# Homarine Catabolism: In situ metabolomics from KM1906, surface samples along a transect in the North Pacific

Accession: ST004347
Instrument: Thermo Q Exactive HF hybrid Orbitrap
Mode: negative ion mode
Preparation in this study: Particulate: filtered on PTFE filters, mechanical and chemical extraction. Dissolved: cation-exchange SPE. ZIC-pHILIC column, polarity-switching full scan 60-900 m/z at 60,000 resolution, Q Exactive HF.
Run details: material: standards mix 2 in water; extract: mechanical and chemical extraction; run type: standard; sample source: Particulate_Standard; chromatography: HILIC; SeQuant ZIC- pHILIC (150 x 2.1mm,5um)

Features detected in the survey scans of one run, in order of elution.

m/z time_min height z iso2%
134.071 18.20 7.2e4 - -
120.019 18.20 7.0e4 - -
100.039 18.20 6.8e4 - -
94.040 18.20 5.2e4 - -
200.057 18.22 5.3e4 - -
74.992 18.25 5.4e4 - -
61.017 18.26 2.2e5 - -
276.932 18.26 1.3e5 - -
212.235 18.26 8.6e4 - -
340.930 18.26 8.2e4 - -
164.951 18.26 7.5e4 - -
212.876 18.29 1.1e5 - -
294.903 18.29 6.5e4 - -
396.970 18.29 6.2e4 - -
140.045 18.31 6.1e4 - -
184.967 18.31 6.1e4 - -
123.019 18.32 8.2e4 - -
128.034 18.32 6.6e4 - -
164.082 18.32 6.4e4 - -
61.036 18.32 6.2e4 - -
215.082 18.32 5.7e4 - -
122.035 18.34 2.9e5 - -
212.017 18.34 1.4e5 - -
146.071 18.34 1.3e5 - -
94.029 18.34 8.8e4 - -
201.078 18.34 7.6e4 - -
165.040 18.34 5.7e4 - -
141.000 18.35 2.5e5 - -
187.097 18.35 4.9e4 - -
262.953 18.37 9.6e4 - -
123.926 18.37 4.8e4 - -
196.903 18.39 8.3e4 - -
112.984 18.39 7.6e4 - -
99.044 18.39 5.0e4 - -
458.839 18.40 1.2e5 - -
123.994 18.40 5.1e4 - -
396.970 18.42 7.2e4 - -
135.035 18.42 7.0e4 - -
146.024 18.42 6.8e4 - -
67.029 18.43 1.1e5 - -
114.934 18.43 8.0e4 - -
297.917 18.43 6.7e4 - -
122.035 18.45 2.4e5 - -
99.019 18.45 9.7e4 - -
216.921 18.45 7.0e4 - -
210.931 18.45 6.5e4 - -
235.121 18.45 6.1e4 - -
96.055 18.45 5.2e4 - -
110.024 18.45 4.8e4 - -
203.056 18.45 4.6e4 - -
72.992 18.46 1.4e5 - -
113.034 18.46 1.1e5 - -
100.039 18.46 8.2e4 - -
184.062 18.46 6.6e4 - -
84.019 18.46 6.5e4 - -
222.914 18.46 6.4e4 - -
135.030 18.46 5.4e4 - -
69.008 18.46 5.1e4 - -
212.018 18.48 1.2e5 - -
108.056 18.49 5.9e4 - -
212.131 18.51 1.1e5 - -
225.089 18.51 9.5e4 - -
227.045 18.51 7.9e4 - -
61.017 18.53 2.2e5 - -
107.037 18.53 6.5e4 - -
300.904 18.54 7.3e4 - -
138.030 18.54 7.2e4 - -
366.927 18.54 6.2e4 - -
184.967 18.54 5.7e4 - -
211.912 18.56 1.4e5 - -
146.035 18.56 1.3e5 - -
212.239 18.56 8.6e4 - -
114.935 18.56 7.2e4 - -
61.001 18.57 2.2e5 - -
135.035 18.59 6.4e4 - -
227.047 18.60 9.2e4 - -
480.822 18.60 7.8e4 - -
283.630 18.60 6.2e4 - -
204.913 18.60 6.0e4 - -
472.952 18.62 7.4e4 - -
558.799 18.62 6.9e4 - -
107.043 18.63 1.9e5 - -
186.933 18.63 9.4e4 - -
357.884 18.63 7.2e4 - -
164.950 18.63 6.6e4 - -
134.071 18.63 5.7e4 - -
200.093 18.63 5.4e4 - -
120.019 18.67 5.0e4 - -
227.057 18.68 1.0e5 - -
215.009 18.68 7.8e4 - -
140.977 18.68 7.3e4 - -
259.921 18.68 7.2e4 - -
314.930 18.68 5.9e4 - -
164.046 18.70 9.0e4 - -
340.930 18.70 7.1e4 - -
210.078 18.70 6.8e4 - -
396.969 18.70 6.2e4 - -
138.940 18.70 5.5e4 - -
178.061 18.70 5.0e4 - -
211.277 18.71 1.2e5 - -
